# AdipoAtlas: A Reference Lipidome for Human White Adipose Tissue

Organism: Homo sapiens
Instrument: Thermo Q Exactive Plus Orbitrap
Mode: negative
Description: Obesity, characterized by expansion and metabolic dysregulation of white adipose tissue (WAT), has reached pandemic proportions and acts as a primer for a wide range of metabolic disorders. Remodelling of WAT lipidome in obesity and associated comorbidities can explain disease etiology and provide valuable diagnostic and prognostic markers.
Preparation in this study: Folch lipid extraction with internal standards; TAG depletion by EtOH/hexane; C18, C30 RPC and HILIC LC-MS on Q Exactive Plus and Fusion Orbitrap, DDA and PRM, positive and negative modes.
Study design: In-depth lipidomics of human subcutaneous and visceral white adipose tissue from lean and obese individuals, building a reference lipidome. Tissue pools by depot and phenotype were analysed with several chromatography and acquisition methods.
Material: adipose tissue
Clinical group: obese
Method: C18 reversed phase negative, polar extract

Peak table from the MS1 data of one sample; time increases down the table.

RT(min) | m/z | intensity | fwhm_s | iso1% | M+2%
9.69 | 514.893 | 3.9e5 | 74 | 11 | 5
9.69 | 452.922 | 3.7e5 | 77 | 10 | -
9.69 | 129.976 | 2.9e5 | 88 | - | -
9.69 | 582.880 | 2.3e5 | 72 | 12 | -
9.69 | 119.947 | 9.1e4 | 208 | - | -
9.69 | 444.891 | 4.6e4 | 71 | - | -
9.69 | 666.842 | 4.0e4 | 62 | - | -
9.70 | 310.931 | 7.9e5 | 50 | - | -
9.70 | 300.902 | 1.5e5 | 80 | - | -
9.70 | 510.881 | 9.4e4 | 74 | - | -
9.70 | 588.837 | 4.9e4 | 66 | - | -
9.70 | 401.925 | 4.4e4 | 77 | - | -
9.70 | 364.877 | 3.7e4 | 77 | - | -
9.71 | 226.966 | 4.3e5 | 87 | - | -
9.71 | 436.877 | 1.2e5 | 75 | - | -
9.71 | 333.938 | 7.1e4 | 80 | - | -
9.71 | 506.861 | 4.0e4 | 64 | - | -
9.72 | 302.899 | 5.2e4 | 80 | - | -
9.73 | 265.950 | 5.2e4 | 75 | - | -
9.73 | 259.933 | 6.0e4 | 78 | - | -
9.73 | 328.903 | 5.1e4 | 76 | - | -
9.73 | 447.909 | 4.6e4 | 74 | - | -
9.76 | 305.248 | 7.6e4 | 10 | - | -
9.79 | 215.868 | 6.2e4 | 73 | - | -
9.81 | 139.040 | 7.0e4 | 10 | - | -
9.81 | 332.267 | 5.0e4 | 11 | - | -
9.81 | 409.323 | 3.6e4 | 9 | - | -
9.82 | 543.291 | 2.4e5 | 10 | 35 | -
9.82 | 679.266 | 9.3e4 | 9 | 31 | -
9.82 | 372.312 | 6.3e4 | 10 | 28 | -
9.82 | 217.865 | 4.0e4 | 66 | - | -
9.83 | 741.236 | 4.1e4 | 9 | - | -
9.84 | 331.264 | 1.9e5 | 11 | - | -
9.84 | 167.836 | 5.5e4 | 33 | - | -
9.84 | 169.833 | 5.0e4 | 32 | - | -
9.85 | 475.304 | 2.8e5 | 10 | 28 | -
9.85 | 533.262 | 5.8e4 | 10 | 29 | -
9.85 | 673.249 | 5.2e4 | 10 | 48 | -
9.86 | 611.278 | 1.6e5 | 9 | 28 | -
9.86 | 239.949 | 5.0e4 | 31 | - | -
9.86 | 605.262 | 4.4e4 | 10 | - | -
9.86 | 168.836 | 3.5e4 | 33 | - | -
9.87 | 173.926 | 6.4e4 | 76 | - | -
9.87 | 225.897 | 5.3e4 | 37 | - | -
9.87 | 747.253 | 4.0e4 | 10 | - | -
9.88 | 421.245 | 2.2e5 | 10 | 25 | -
9.89 | 519.143 | 7.5e4 | 11 | - | -
9.93 | 157.012 | 8.5e4 | 287 | - | -
9.94 | 521.141 | 5.5e4 | 11 | - | -
9.97 | 384.161 | 9.2e4 | 10 | - | -
9.97 | 499.364 | 4.0e4 | 8 | 42 | -
9.98 | 467.337 | 2.7e5 | 8 | 28 | 5
9.98 | 651.123 | 3.5e4 | 10 | - | -
9.99 | 527.323 | 3.6e4 | 8 | 31 | -
10.01 | 589.153 | 1.1e5 | 9 | 24 | -
10.01 | 453.178 | 1.1e5 | 9 | - | -
10.01 | 389.212 | 1.0e5 | 8 | 23 | -
10.01 | 521.165 | 9.5e4 | 9 | 25 | -
10.01 | 437.200 | 9.4e4 | 8 | 21 | 11
10.01 | 594.395 | 7.3e4 | 6 | - | -
10.01 | 417.207 | 6.5e4 | 9 | - | -
10.01 | 323.220 | 6.3e4 | 9 | 24 | -
10.01 | 374.132 | 4.1e4 | 11 | - | -
10.01 | 573.175 | 4.0e4 | 10 | 41 | -
10.01 | 505.188 | 4.0e4 | 9 | - | -
10.01 | 403.163 | 3.6e4 | 8 | - | -
10.02 | 160.935 | 1.8e5 | 407 | - | -
10.03 | 115.920 | 9.3e5 | 47 | - | -
10.03 | 437.240 | 1.8e5 | 10 | 26 | 9
10.03 | 355.158 | 5.8e4 | 8 | - | -
10.03 | 369.213 | 5.3e4 | 9 | - | -
10.04 | 391.208 | 4.2e4 | 8 | - | -
10.05 | 657.140 | 6.3e4 | 9 | - | -
10.05 | 725.127 | 4.4e4 | 10 | - | -
10.05 | 385.190 | 1.2e5 | 9 | 19 | -
10.05 | 159.887 | 4.2e4 | 31 | - | -
10.06 | 255.233 | 5.2e5 | 11 | 18 | -
10.07 | 488.411 | 3.7e4 | 3 | - | -
10.11 | 100.933 | 7.4e5 | 10 | - | -
10.11 | 558.359 | 7.9e4 | 5 | 45 | -
10.11 | 313.078 | 7.8e4 | 11 | - | -
10.11 | 620.411 | 4.9e4 | 7 | 54 | -
10.11 | 532.421 | 4.2e4 | 6 | - | -
10.11 | 180.912 | 3.7e4 | 182 | - | -
10.11 | 102.932 | 3.6e4 | 17 | - | -
10.11 | 602.372 | 5.8e5 | 12 | 38 | 6
10.11 | 488.413 | 2.2e5 | 7 | - | -
10.11 | 488.380 | 1.2e5 | 2 | - | -
10.11 | 527.405 | 4.6e4 | 7 | - | -
10.12 | 160.935 | 2.7e5 | 6 | - | -
10.12 | 100.905 | 2.1e5 | 207 | - | -
10.12 | 892.776 | 4.5e4 | 9 | - | -
10.13 | 159.939 | 7.6e4 | 22 | - | -
10.13 | 938.698 | 4.8e4 | 7 | - | -
10.13 | 481.375 | 4.4e4 | 4 | - | -
10.13 | 117.919 | 4.2e4 | 21 | - | -
10.14 | 100.933 | 8.0e5 | 5 | - | -
10.14 | 556.382 | 4.9e5 | 11 | 29 | -
10.14 | 893.773 | 2.2e5 | 8 | - | -
10.14 | 146.961 | 2.0e5 | 531 | - | -
